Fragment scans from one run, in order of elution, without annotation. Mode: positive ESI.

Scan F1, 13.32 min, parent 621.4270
Ion m/z	Int.
621.4317	1.00
607.2625	0.03
450.2418	0.02
200.1634	0.02
581.3825	0.02
228.1315	0.02
379.2650	0.02
280.2251	0.02
294.0362	0.02
586.4529	0.02
117.0508	0.02
323.2619	0.02
505.3278	0.02

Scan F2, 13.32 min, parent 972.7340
Ion m/z	Int.
972.7407	1.00
227.2018	0.41
227.2150	0.21
392.3933	0.12
727.4774	0.05
745.6273	0.05
588.4342	0.05
863.6430	0.05
379.3252	0.04
406.8353	0.04
509.4034	0.04
228.2041	0.04
280.9674	0.04
732.3835	0.04
952.0576	0.04
448.3464	0.03
963.6215	0.03
176.1335	0.03
594.4188	0.03

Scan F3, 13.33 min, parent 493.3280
Ion m/z	Int.
327.2549	1.00
127.1124	0.15
328.2616	0.13
350.2482	0.13
453.3711	0.07
447.2576	0.06
79.0532	0.04
412.1176	0.04
327.2347	0.04
73.0285	0.04
370.8504	0.04
99.1196	0.03
305.1432	0.03
349.2526	0.03
437.2724	0.03
453.3163	0.03
264.0607	0.03

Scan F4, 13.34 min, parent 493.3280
Ion m/z	Int.
327.2553	1.00
154.1362	0.08
453.3189	0.07
99.1124	0.06
263.1685	0.05
452.3441	0.05
260.1652	0.04
96.0924	0.03
476.4171	0.03

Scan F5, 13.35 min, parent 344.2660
Ion m/z	Int.
329.2898	1.00
95.0529	0.52
190.0748	0.52
220.1756	0.51
317.0901	0.43
129.0709	0.40
148.1164	0.33
273.2208	0.33
328.2607	0.33
105.0681	0.32
145.1060	0.32
228.1093	0.32
259.1999	0.32
327.1706	0.29

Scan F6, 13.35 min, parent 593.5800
Ion m/z	Int.
310.3137	1.00
327.3326	0.43
309.3427	0.37
309.3298	0.34
311.3146	0.23
309.3177	0.23
327.3522	0.21
256.1656	0.10
359.1715	0.09
255.1984	0.07
210.9540	0.06
277.2192	0.06
359.2841	0.06
299.3140	0.05
394.2816	0.05
574.3419	0.05
575.5857	0.05
221.1323	0.05
395.2676	0.05
328.3323	0.04
553.3744	0.04
316.2037	0.04

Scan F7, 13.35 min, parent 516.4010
Ion m/z	Int.
126.1093	1.00
420.2355	0.60
499.3878	0.60
279.0300	0.57
418.3160	0.57
295.1671	0.53
301.0286	0.53
105.0001	0.50
145.0979	0.50
318.2730	0.50
471.4212	0.50
352.8297	0.47
109.0979	0.45
267.1149	0.45

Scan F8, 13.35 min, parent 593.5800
Ion m/z	Int.
310.3114	1.00
327.3378	0.67
310.3228	0.54
309.3244	0.39
328.3433	0.23
327.3486	0.18
357.2920	0.12
329.3257	0.09
505.2560	0.08
480.0473	0.07
554.2578	0.07
472.2684	0.06
576.5947	0.06
450.2017	0.06
552.2325	0.05
576.4688	0.05

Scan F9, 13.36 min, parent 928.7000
Ion m/z	Int.
928.7036	1.00
227.2011	0.31
228.2132	0.03
471.0930	0.03
572.0298	0.02
104.1093	0.02
872.2279	0.02
912.1992	0.02
164.1508	0.02
509.6595	0.02
199.1926	0.01
549.2427	0.01
115.0769	0.01
357.1582	0.01
516.3373	0.01
911.8428	0.01
914.0646	0.01

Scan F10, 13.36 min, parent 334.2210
Ion m/z	Int.
121.0757	1.00
107.9671	0.89
181.0993	0.89
305.1691	0.76
207.1022	0.73
250.1618	0.70
109.0695	0.68
122.1003	0.65
289.1555	0.57
246.1088	0.54
258.1162	0.54
282.8995	0.54
300.1874	0.54
278.1670	0.51

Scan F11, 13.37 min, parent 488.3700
Ion m/z	Int.
327.2538	1.00
127.1125	0.10
328.2539	0.06
328.2674	0.05
159.9805	0.05
289.1968	0.03

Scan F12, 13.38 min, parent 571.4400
Ion m/z	Int.
327.1328	1.00
253.1941	0.65
411.3488	0.61
271.2495	0.59
89.0618	0.49
152.1147	0.49
282.2506	0.47
351.2136	0.45
508.1839	0.45
167.1059	0.43
361.7400	0.43
533.3011	0.43
250.1623	0.39
333.1956	0.39
553.4476	0.39
313.2648	0.37
513.4149	0.37
266.1171	0.35
349.1984	0.35

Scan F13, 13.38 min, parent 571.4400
Ion m/z	Int.
90.0684	1.00
108.0584	0.85
222.1407	0.76
268.2033	0.73
89.0622	0.70
489.9337	0.70
459.6652	0.67
134.0902	0.64
281.0683	0.64
396.1574	0.64
401.2777	0.64
262.1430	0.61
299.2651	0.61
301.2206	0.61
532.8768	0.58
117.0906	0.55
123.0764	0.55
221.1309	0.55
323.2056	0.55
525.4045	0.55

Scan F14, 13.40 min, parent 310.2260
Ion m/z	Int.
224.1472	1.00
135.0848	0.55
199.2570	0.55
252.1800	0.51
196.1120	0.47
270.2765	0.47
222.1334	0.45
226.1579	0.38
182.0931	0.36
211.1314	0.36
116.0531	0.35
158.1591	0.35
238.1538	0.35
267.2008	0.35
133.0632	0.33
137.0625	0.33
190.1354	0.33
225.1488	0.33
239.1631	0.33

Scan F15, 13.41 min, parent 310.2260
Ion m/z	Int.
252.1862	1.00
123.0415	0.66
197.1059	0.62
109.1013	0.55
228.2417	0.51
107.0855	0.47
268.2947	0.45
225.0772	0.43
224.1390	0.41
177.1269	0.38
212.1434	0.38
254.1478	0.38
263.1169	0.38
227.7834	0.36
270.3134	0.36
186.1188	0.34
193.0543	0.34

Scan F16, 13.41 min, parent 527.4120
Ion m/z	Int.
500.3015	1.00
177.1141	0.62
133.0848	0.50
90.0626	0.36
285.0916	0.34
219.0986	0.30
134.0887	0.28
381.1665	0.28
89.0596	0.24
107.9640	0.24
136.1077	0.24
209.1935	0.24
295.1447	0.24

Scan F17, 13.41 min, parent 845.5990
Ion m/z	Int.
845.6027	1.00
767.4745	0.01
643.3729	0.01
829.5474	0.01
630.3826	0.01
639.1682	0.01
759.7455	0.01
828.8088	0.01
626.4240	0.01
761.5839	0.01
801.6905	0.01

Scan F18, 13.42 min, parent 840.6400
Ion m/z	Int.
840.6393	1.00
227.2020	0.87
227.2143	0.33
271.2288	0.07
359.2800	0.06
228.2008	0.04
251.1692	0.03
535.3885	0.03
481.3550	0.03

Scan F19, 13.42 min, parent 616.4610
Ion m/z	Int.
327.2555	1.00
328.2615	0.40
560.1747	0.13
183.1085	0.10
428.3821	0.10
501.3445	0.09
278.2061	0.09
408.1808	0.08
316.1123	0.07
300.1887	0.07
557.3257	0.06
177.1068	0.05
129.0464	0.05
97.0636	0.04
245.0299	0.04
255.1978	0.04
315.2967	0.04
529.4579	0.04
139.1600	0.04
575.3869	0.04
59.0440	0.04
111.0383	0.04

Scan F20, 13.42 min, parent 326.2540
Ion m/z	Int.
247.9820	1.00
162.9935	0.21
299.2255	0.19
170.0896	0.18
257.2210	0.18
151.0511	0.14
185.1216	0.14
268.1977	0.14
269.1299	0.14
282.1154	0.14
193.0476	0.14
309.2293	0.14
267.0013	0.13
284.2938	0.13

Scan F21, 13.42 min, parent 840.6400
Ion m/z	Int.
840.6456	1.00
227.2020	0.79
228.2051	0.05
404.3231	0.03

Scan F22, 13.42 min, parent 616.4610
Ion m/z	Int.
327.2542	1.00
328.2547	0.13
129.0637	0.09
563.3947	0.08
111.0483	0.07
533.4575	0.06
111.0389	0.06
99.0791	0.06
159.0867	0.06
133.0815	0.05
290.1497	0.04
351.2731	0.04
572.4324	0.04
449.2351	0.04
581.3736	0.04
387.2060	0.04
535.9701	0.04
83.0526	0.04
173.0229	0.04
159.1125	0.04
295.1847	0.04
129.0549	0.03

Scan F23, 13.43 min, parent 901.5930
Ion m/z	Int.
901.5889	1.00
815.9800	0.07
898.6273	0.05
862.0981	0.04
320.2181	0.04
409.2744	0.03
505.3831	0.03
511.2915	0.03
802.6725	0.03
875.5647	0.03
886.3836	0.03

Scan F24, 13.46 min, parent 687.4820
Ion m/z	Int.
687.4808	1.00
503.3177	0.20
292.3088	0.15
463.3996	0.13
378.2946	0.08
380.1696	0.08
113.0494	0.08
372.1808	0.07
488.2625	0.07
336.2058	0.07
415.3149	0.06
649.4571	0.06
601.0031	0.06
567.3500	0.06
381.2986	0.05
541.3785	0.05
370.3791	0.05
409.3510	0.05
593.4399	0.05
596.4241	0.05
603.2891	0.05
551.4283	0.05

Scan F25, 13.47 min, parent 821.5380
Ion m/z	Int.
821.5435	1.00
738.5802	0.02
165.1627	0.02
552.4322	0.02
776.4770	0.02
237.8877	0.02
389.3190	0.02
160.1431	0.02
309.1585	0.02
438.3891	0.02
553.9247	0.02
211.0555	0.02
227.2162	0.02
324.1631	0.02
377.3266	0.02
528.1934	0.02
610.2185	0.02
662.4321	0.02
720.4480	0.02
774.5999	0.02
817.0587	0.02
649.3803	0.02

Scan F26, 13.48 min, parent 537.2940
Ion m/z	Int.
467.2335	1.00
397.1579	0.41
468.2429	0.22
327.0940	0.11
398.1569	0.11
363.3242	0.11
414.8261	0.10
468.2188	0.10
149.0646	0.09
491.1821	0.08
327.0793	0.06
449.2821	0.06
107.0885	0.06
494.7758	0.06
220.0420	0.05
349.2074	0.05
445.3687	0.05
111.0779	0.05
283.1818	0.05
342.7113	0.05
383.1786	0.05
126.1015	0.04

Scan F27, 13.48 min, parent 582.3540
Ion m/z	Int.
537.3162	1.00
538.3195	0.35
467.2381	0.12
201.1640	0.08
504.5158	0.08
272.1914	0.07
495.3191	0.07
467.2505	0.06
281.2364	0.06
89.0603	0.05
93.0664	0.05
505.2927	0.05
143.0085	0.05
283.2598	0.05
299.2008	0.05

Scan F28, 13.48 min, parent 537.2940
Ion m/z	Int.
467.2423	1.00
397.1551	0.48
397.1702	0.28
468.2422	0.27
398.1693	0.20
327.0800	0.19
467.2178	0.16
515.4185	0.14
467.2709	0.09
255.0870	0.07
227.0898	0.06
282.2948	0.06
133.0846	0.05
282.2804	0.05
440.2136	0.05
310.3193	0.05
328.0804	0.05
496.3506	0.05
156.1022	0.04
496.3004	0.04
496.3275	0.04
116.1053	0.04

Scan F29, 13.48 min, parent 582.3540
Ion m/z	Int.
537.3130	1.00
467.2325	0.27
538.3069	0.19
582.3588	0.10
470.2491	0.09
235.2400	0.04
538.3398	0.04
537.2573	0.04
409.0902	0.04
237.2012	0.03
281.3119	0.03
395.2248	0.03
541.9811	0.03
458.0945	0.03
468.2524	0.03
540.3083	0.03
305.1473	0.03
554.3340	0.03

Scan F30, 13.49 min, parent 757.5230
Ion m/z	Int.
227.1887	1.00
675.9929	0.95
633.4618	0.75
717.6224	0.68
671.4500	0.43
510.2711	0.39
118.0898	0.38
184.0733	0.36
203.0887	0.36
286.2737	0.36
429.0909	0.36
287.1966	0.34
341.0205	0.34
175.1032	0.32
370.2465	0.32
430.0825	0.32
525.4547	0.32
553.4449	0.32
558.3975	0.32
577.4517	0.32
635.2901	0.32

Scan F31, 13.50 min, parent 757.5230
Ion m/z	Int.
631.8322	1.00
411.2233	0.81
314.2034	0.79
527.3504	0.79
681.5646	0.58
101.1013	0.56
501.1638	0.51
665.3803	0.51
184.0692	0.49
631.3444	0.49
649.3702	0.49
323.1736	0.47
383.3226	0.47
480.2522	0.47
539.4168	0.47
618.3525	0.47
665.7604	0.47
348.1528	0.44
564.3875	0.44
610.3636	0.42
633.4557	0.42
639.4845	0.42

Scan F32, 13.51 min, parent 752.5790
Ion m/z	Int.
227.2008	1.00
752.5700	0.15
228.2050	0.12

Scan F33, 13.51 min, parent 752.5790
Ion m/z	Int.
227.2012	1.00
272.1823	0.08
117.0931	0.04
228.1996	0.04
228.2102	0.03

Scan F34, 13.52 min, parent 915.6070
Ion m/z	Int.
915.6047	1.00
852.7765	0.07
372.1129	0.05
617.4944	0.05
187.1507	0.05
157.1054	0.04
175.1379	0.03
856.7537	0.03
185.0385	0.03
457.3782	0.03
302.7112	0.03
322.1857	0.02
603.3987	0.02
870.4886	0.02
574.2388	0.02
696.7258	0.02
355.0545	0.02
667.4470	0.02
686.0863	0.02
717.5542	0.02
862.6978	0.02
899.0660	0.02

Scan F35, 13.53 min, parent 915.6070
Ion m/z	Int.
915.5978	1.00
657.4010	0.05
115.0821	0.03
335.2736	0.03
281.0408	0.02
689.3859	0.02
824.0019	0.02
632.5256	0.02
219.1638	0.02
477.0955	0.02
557.4762	0.02
602.6276	0.02
637.3168	0.02
783.7827	0.02
834.3890	0.02

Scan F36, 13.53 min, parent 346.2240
Ion m/z	Int.
302.2014	1.00
93.0750	0.83
174.0748	0.72
95.0885	0.60
339.8936	0.60
119.0462	0.52
216.1443	0.52
125.0997	0.50
219.8626	0.50

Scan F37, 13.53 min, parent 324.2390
Ion m/z	Int.
137.0610	1.00
67.0548	0.58
265.2074	0.50
135.1194	0.43
121.1032	0.42
142.0628	0.40
71.0917	0.37
122.0941	0.35
183.1007	0.35
185.0364	0.35
284.2984	0.35
91.0871	0.33
170.1019	0.33
212.1195	0.33
252.1763	0.33
255.1150	0.33
266.0122	0.33
268.0235	0.33
268.1649	0.32
280.2182	0.32
283.0405	0.32
122.0541	0.30

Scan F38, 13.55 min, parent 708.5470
Ion m/z	Int.
227.2024	1.00
228.2119	0.07
607.4030	0.06
228.2014	0.06
353.2177	0.05
271.2380	0.03

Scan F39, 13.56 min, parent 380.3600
Ion m/z	Int.
298.3110	1.00
298.3242	0.23
299.3127	0.11
299.3310	0.06

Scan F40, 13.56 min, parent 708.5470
Ion m/z	Int.
227.2030	1.00
227.2141	0.25
663.4625	0.12
228.2120	0.10
608.4151	0.07
495.2653	0.05
664.4717	0.04
563.3578	0.03
229.1965	0.03

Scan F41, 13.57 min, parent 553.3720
Ion m/z	Int.
313.1846	1.00
313.1712	0.28
314.1815	0.20
518.4333	0.12
499.3496	0.10
297.1700	0.08
327.1997	0.08
427.3527	0.07
159.1208	0.07
211.1676	0.07
220.1579	0.07
315.1888	0.07
263.1992	0.06
341.1903	0.06
225.1184	0.06
214.1566	0.06
352.3181	0.06
356.0827	0.06
366.2930	0.06
259.1948	0.05
382.3018	0.05
221.1147	0.05

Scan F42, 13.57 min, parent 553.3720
Ion m/z	Int.
313.1828	1.00
314.1844	0.13
314.1966	0.08
263.1970	0.04

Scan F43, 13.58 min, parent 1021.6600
Ion m/z	Int.
1021.6580	1.00
857.7438	0.06
862.5858	0.06
621.4216	0.05
879.5939	0.05
363.2214	0.04
838.2527	0.04
1002.8919	0.04
308.2651	0.04
677.5317	0.04
144.0822	0.04
233.1245	0.04
437.3260	0.04
603.3109	0.04

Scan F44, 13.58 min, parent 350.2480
Ion m/z	Int.
257.1071	1.00
335.2673	0.68
129.1443	0.66
187.0807	0.63
219.0958	0.63
207.0977	0.55
178.0878	0.53
233.9792	0.53
250.1620	0.53
255.1689	0.53
281.0676	0.53
306.2145	0.50
263.1218	0.47
304.9925	0.47
305.1711	0.47

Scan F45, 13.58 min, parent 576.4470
Ion m/z	Int.
105.0005	1.00
531.4161	0.32
105.0071	0.26
170.1991	0.23
345.2225	0.20
111.1172	0.19
69.0717	0.15
221.0892	0.15
274.2294	0.15
273.1969	0.14
346.2350	0.14
99.1214	0.12
292.2032	0.12
99.0377	0.11
576.4412	0.11
291.2067	0.10
85.1062	0.10
97.1024	0.09
95.0931	0.08
57.0745	0.07
574.5873	0.07
389.3831	0.07

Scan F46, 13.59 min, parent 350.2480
Ion m/z	Int.
263.1317	1.00
221.1162	0.91
227.0934	0.88
90.9818	0.73
96.0950	0.67
193.1197	0.64
263.2380	0.64
261.1413	0.61
125.0591	0.55
232.1821	0.55

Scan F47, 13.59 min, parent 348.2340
Ion m/z	Int.
331.2256	1.00
247.0965	0.54
332.2255	0.50
275.1010	0.46
95.0862	0.43
155.0839	0.43
163.1510	0.43
262.1425	0.39

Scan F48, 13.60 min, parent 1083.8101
Ion m/z	Int.
553.3896	1.00
554.3875	0.20
554.4045	0.17
555.4000	0.06

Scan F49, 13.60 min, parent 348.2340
Ion m/z	Int.
266.1946	1.00
331.2927	0.86
221.1259	0.75
286.1100	0.75
316.2024	0.75
249.1037	0.68
210.1296	0.64
320.1012	0.64

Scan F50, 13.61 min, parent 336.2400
Ion m/z	Int.
336.2431	1.00
301.2896	0.41
291.1924	0.34
143.0607	0.28
293.2124	0.28
72.0410	0.27
207.1135	0.27
205.1290	0.26
231.1280	0.26
217.0602	0.25
268.0750	0.25
307.2184	0.23
170.1054	0.18
204.1366	0.18
225.1530	0.18
291.1374	0.18

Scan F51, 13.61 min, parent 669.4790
Ion m/z	Int.
563.0936	1.00
282.2837	0.71
397.2579	0.67
381.2752	0.64
157.1037	0.62
470.3085	0.62
538.3412	0.60
280.2347	0.58
544.1144	0.58
442.4430	0.56
469.3224	0.53
624.3654	0.51
299.2020	0.47
346.0640	0.47
609.4422	0.47
301.1109	0.44
316.1096	0.44
616.3129	0.44
607.4470	0.42
305.2046	0.40
394.3230	0.40
469.4250	0.40

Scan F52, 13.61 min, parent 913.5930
Ion m/z	Int.
913.5840	1.00
713.4832	0.07
813.5952	0.05
251.1519	0.04
795.5496	0.04
688.4313	0.04
543.3893	0.04
636.4570	0.03
659.4568	0.03
530.5258	0.03
596.3557	0.03

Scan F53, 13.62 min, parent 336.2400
Ion m/z	Int.
336.2392	1.00
177.1322	0.81
232.1749	0.64
206.1899	0.50
238.1538	0.50
296.9242	0.49
175.1164	0.47
81.0676	0.42
181.0821	0.40
192.1179	0.40
251.1761	0.40
109.1018	0.34
160.0106	0.34
226.1513	0.34
291.1158	0.34
221.1167	0.32
193.0770	0.30
205.0086	0.30
255.0687	0.30
264.1649	0.30
291.1956	0.30

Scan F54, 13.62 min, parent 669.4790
Ion m/z	Int.
549.1979	1.00
167.1406	0.95
379.2463	0.86
283.2982	0.57
284.1828	0.55
478.3842	0.55
624.3369	0.50
266.1873	0.48
401.2738	0.48
355.0758	0.45
636.3867	0.45
652.3898	0.45
185.0838	0.43
357.1512	0.43
303.2441	0.41
653.3526	0.41

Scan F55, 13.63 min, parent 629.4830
Ion m/z	Int.
133.0890	1.00
80.0239	0.96
269.2537	0.71
236.1200	0.65
177.1106	0.49
435.2323	0.45
125.1323	0.44
402.9569	0.40
310.1979	0.38
416.2543	0.38
180.1491	0.36
223.0529	0.35
390.1992	0.35
431.1610	0.33
521.3978	0.33

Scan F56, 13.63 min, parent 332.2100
Ion m/z	Int.
149.0394	1.00
192.0939	0.42
193.1081	0.25
149.0291	0.24
274.1585	0.24
166.0138	0.22
232.1225	0.20
240.2604	0.20
162.0388	0.19
162.0270	0.18
201.1561	0.18
133.1025	0.17
151.0449	0.17
91.0504	0.16
136.0245	0.16
150.0871	0.16
249.1747	0.15
119.0827	0.15
125.0561	0.15
164.0530	0.15
250.9553	0.15
262.1558	0.15

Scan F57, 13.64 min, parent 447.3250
Ion m/z	Int.
149.0247	1.00
207.0347	0.15
224.0678	0.07
355.3406	0.06
307.2652	0.05
165.0635	0.05
368.2296	0.05
135.1222	0.04
255.0700	0.04
71.0877	0.04
121.0992	0.04
393.2527	0.04
57.0695	0.03
349.1630	0.03
407.0461	0.03

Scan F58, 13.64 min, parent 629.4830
Ion m/z	Int.
177.1184	1.00
271.1071	0.93
221.1281	0.67
526.3402	0.49
291.1617	0.47
403.3144	0.47
590.3349	0.47
323.1187	0.44
584.8981	0.44
273.1883	0.42
417.2556	0.42
536.4047	0.42

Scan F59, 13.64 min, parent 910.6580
Ion m/z	Int.
415.3058	1.00
397.2825	0.24
397.2983	0.19
398.2995	0.12
416.3097	0.12
325.2462	0.09
146.0646	0.08
835.6152	0.08
346.3056	0.08
552.5031	0.08
828.9501	0.06
299.2690	0.06
417.3079	0.06
145.0526	0.05
146.0466	0.05
341.2958	0.05
388.2684	0.05
401.2812	0.05
509.9498	0.05
781.6124	0.05
869.9156	0.05
97.0277	0.04

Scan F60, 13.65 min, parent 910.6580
Ion m/z	Int.
415.3125	1.00
416.3107	0.66
415.2953	0.41
397.2889	0.34
387.2793	0.30
317.2704	0.20
717.5663	0.17
713.5652	0.10
397.3087	0.09
109.1065	0.09
235.2477	0.08
152.1567	0.08
910.6514	0.07
383.2719	0.06
251.2405	0.06
253.2563	0.06
514.3253	0.06
236.2428	0.06
299.2624	0.05
357.0668	0.05
668.0128	0.05
801.5158	0.05

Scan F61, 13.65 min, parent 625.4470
Ion m/z	Int.
482.7460	1.00
579.4001	0.94
483.3314	0.79
183.1418	0.53
227.1540	0.49
585.4082	0.47
253.1870	0.45
300.3097	0.45
179.1806	0.43
295.2538	0.43
356.2955	0.43
133.0712	0.40
117.0686	0.38
255.0908	0.38
496.5909	0.38

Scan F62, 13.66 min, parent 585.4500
Ion m/z	Int.
585.4557	1.00
309.2057	0.15
326.2081	0.14
281.1399	0.12
177.1161	0.11
222.1517	0.11
568.4801	0.11
237.2230	0.10
503.9716	0.10
174.9950	0.09
371.2291	0.09
569.4138	0.09

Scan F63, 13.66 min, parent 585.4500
Ion m/z	Int.
199.1464	1.00
226.0355	0.45
177.1156	0.33
208.0445	0.33
123.0790	0.32
125.0542	0.32
385.8711	0.28
281.0651	0.26
501.1920	0.26
554.3397	0.26
133.0782	0.25
134.0903	0.25
529.3221	0.25
539.1865	0.25
285.0834	0.24
540.3862	0.24

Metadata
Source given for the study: cover crops
Preparation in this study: Root exudates analyzed by UPLC coupled to Xevo G2-XS Q-TOF mass spectrometer in fast DDA mode.
Sample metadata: material: root exudate
Title: CoverCrop RootExudates LCMS/MS DDA
